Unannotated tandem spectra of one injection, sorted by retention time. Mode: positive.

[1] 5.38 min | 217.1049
[105.034=0.248,106.043=0.031,128.985=0.028,151.049=0.035,160.994=0.030,179.001=0.021,183.951=0.031,195.051=0.039,197.013=0.085,201.949=0.036,215.020=0.063,215.267=0.007,217.104=1.000]

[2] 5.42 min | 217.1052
[105.036=0.175,123.047=0.081,149.135=0.045,157.088=0.043,159.118=0.052,160.993=0.032,179.004=0.073,180.933=0.038,186.041=0.016,194.984=0.013,197.014=0.047,204.052=0.079,215.025=0.130,217.105=1.000]

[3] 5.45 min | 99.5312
[79.019=1.000,88.022=0.996,97.007=0.216,97.028=0.114]

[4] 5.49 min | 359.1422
[143.055=0.246,223.940=0.338,244.914=0.257,253.911=0.563,257.166=0.269,262.911=0.246,271.921=1.000,288.887=0.269,301.168=0.289,305.105=0.330,331.212=0.341,341.131=0.361,342.136=0.428,359.142=0.474]

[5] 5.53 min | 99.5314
[79.018=0.358,87.984=0.061,88.024=1.000,88.047=0.058,95.076=0.188,97.030=0.297,98.028=0.191]

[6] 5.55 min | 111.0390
[88.026=1.000,88.104=0.182,93.983=0.119,96.001=0.778,96.097=0.198,108.022=0.770]

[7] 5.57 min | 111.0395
[79.022=0.213,88.024=1.000,97.028=0.593,99.011=0.412,102.987=0.030,109.036=0.278,111.037=0.248]

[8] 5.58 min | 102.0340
[78.995=0.250,79.018=0.927,84.959=1.000,88.023=0.824,93.018=0.242,97.029=0.521]

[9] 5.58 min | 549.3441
[159.036=0.083,187.112=0.076,224.123=0.089,246.141=0.091,253.153=0.086,448.046=0.091,482.977=0.070,496.420=0.068,525.308=0.089,545.970=0.078,546.317=0.105,546.647=0.095,547.349=0.310,549.344=1.000]

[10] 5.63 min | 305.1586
[91.054=0.099,145.015=0.036,212.236=0.049,222.887=0.041,251.060=0.045,253.093=0.059,272.825=0.047,273.167=0.039,289.136=0.057,296.139=0.047,303.141=0.054,303.185=0.036,303.313=0.029,305.158=1.000]

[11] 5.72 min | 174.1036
[124.972=0.077,133.980=0.788,142.983=0.323,149.941=0.387,156.961=1.000,170.961=0.246]

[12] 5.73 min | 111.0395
[79.018=0.388,88.023=1.000,91.025=0.277,97.027=0.771,100.036=0.310,111.036=0.244]

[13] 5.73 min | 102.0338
[79.018=0.900,84.959=0.833,88.026=1.000,91.031=0.115,97.029=0.820,99.923=0.099]

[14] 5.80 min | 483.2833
[89.059=0.390,103.075=0.477,173.076=0.285,188.085=0.211,227.199=0.274,263.186=0.191,284.015=0.218,381.866=0.182,397.224=0.181,467.362=0.298,480.261=0.200,480.777=0.502,481.289=0.585,483.282=1.000]

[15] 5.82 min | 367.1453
[193.948=0.154,241.145=0.220,244.871=0.230,261.183=0.492,261.259=0.160,287.194=0.811,288.140=0.151,291.851=0.189,305.197=0.541,309.867=0.161,321.124=0.488,351.854=0.155,359.882=0.157,367.148=1.000]

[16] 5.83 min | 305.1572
[115.110=0.062,161.012=0.038,206.884=0.036,212.241=0.068,231.159=0.048,250.069=0.042,251.074=0.059,270.170=0.043,278.954=0.055,285.929=0.058,288.197=0.045,289.144=0.055,303.148=0.060,305.156=1.000]

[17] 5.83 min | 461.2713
[95.088=0.669,101.079=0.970,245.120=0.618,290.169=0.669,342.854=1.000,364.208=0.574,367.001=0.632,398.006=0.603,408.859=0.640,414.205=0.603,427.198=0.853,434.859=0.603,440.213=0.596,458.767=0.926]

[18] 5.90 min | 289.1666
[163.027=0.035,175.027=0.047,176.067=0.067,189.078=0.058,197.076=0.039,198.084=0.217,219.055=0.097,227.205=0.106,228.202=0.068,237.067=0.067,263.078=0.157,264.086=0.042,281.111=0.039,289.169=1.000]

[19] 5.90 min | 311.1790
[198.086=0.058,207.050=0.083,211.094=0.042,219.051=0.042,220.097=0.291,221.103=0.052,227.203=0.308,233.069=0.069,263.077=0.087,281.088=0.042,289.096=0.053,307.111=0.071,308.103=0.047,311.181=1.000]

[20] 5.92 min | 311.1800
[198.084=0.029,207.054=0.028,211.090=0.021,219.055=0.027,220.097=0.204,227.200=0.203,228.204=0.029,233.084=0.027,237.065=0.033,251.075=0.027,263.082=0.103,289.091=0.025,307.103=0.049,311.180=1.000]

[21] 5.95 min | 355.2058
[175.028=0.022,189.044=0.032,211.090=0.050,227.201=0.281,228.202=0.041,233.070=0.023,233.108=0.045,251.079=0.025,255.117=0.052,263.084=0.051,264.124=0.075,307.106=0.045,351.131=0.049,355.204=1.000]

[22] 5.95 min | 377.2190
[207.052=0.024,219.057=0.063,221.066=0.024,227.201=0.156,228.204=0.023,233.071=0.022,233.101=0.052,237.071=0.020,245.070=0.022,251.082=0.026,263.084=0.075,286.136=0.075,351.132=0.021,377.219=1.000]

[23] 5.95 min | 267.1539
[95.085=0.046,154.056=0.109,167.022=0.044,173.018=0.045,175.024=0.093,176.069=0.313,177.064=0.037,189.039=0.061,194.910=0.042,231.158=0.041,237.922=0.047,250.951=0.037,263.079=0.116,267.152=1.000]

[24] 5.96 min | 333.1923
[189.047=0.023,189.079=0.049,211.095=0.039,220.095=0.026,227.201=0.185,228.201=0.035,233.072=0.027,233.105=0.062,237.064=0.019,242.110=0.129,263.079=0.039,264.085=0.037,307.108=0.071,333.193=1.000]

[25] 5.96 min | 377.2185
[189.044=0.042,211.090=0.034,219.057=0.033,227.200=0.236,228.203=0.034,233.067=0.023,233.105=0.032,263.082=0.067,286.135=0.044,289.095=0.022,307.106=0.038,311.180=0.028,351.133=0.061,377.220=1.000]

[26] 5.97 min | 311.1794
[167.066=0.042,175.027=0.050,176.071=0.054,198.083=0.066,211.090=0.106,219.054=0.048,219.087=0.035,220.097=0.243,227.200=0.337,228.205=0.033,263.077=0.125,307.107=0.134,308.107=0.038,311.180=1.000]

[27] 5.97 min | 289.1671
[153.052=0.017,154.062=0.017,167.065=0.074,174.069=0.022,189.043=0.019,189.078=0.060,198.083=0.258,219.051=0.036,227.199=0.211,228.203=0.039,242.900=0.018,263.081=0.139,281.090=0.052,289.167=1.000]

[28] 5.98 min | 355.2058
[189.078=0.057,198.082=0.027,211.092=0.037,227.200=0.132,228.203=0.053,233.103=0.064,237.064=0.026,255.116=0.062,263.081=0.046,264.121=0.044,307.108=0.054,333.117=0.033,351.131=0.041,355.207=1.000]

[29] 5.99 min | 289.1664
[123.124=0.035,154.057=0.111,167.066=0.042,175.025=0.031,176.070=0.061,189.043=0.097,189.078=0.047,193.042=0.037,198.083=0.390,219.052=0.145,227.201=0.359,228.205=0.072,263.082=0.171,289.166=1.000]

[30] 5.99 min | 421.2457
[189.085=0.034,227.199=0.099,233.108=0.036,251.081=0.032,255.114=0.045,263.075=0.035,277.132=0.144,283.094=0.034,299.142=0.073,307.103=0.035,321.155=0.120,321.660=0.032,399.230=0.035,421.246=1.000]

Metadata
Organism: Homo sapiens
Mass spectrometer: maXis
Sample: extract: ethanol-water 1:1; clinical group: healthy; method: C18 reverse phase, ESI positive, maXis; material: facial skin swab
Dataset: Shiseido skin samples
Repository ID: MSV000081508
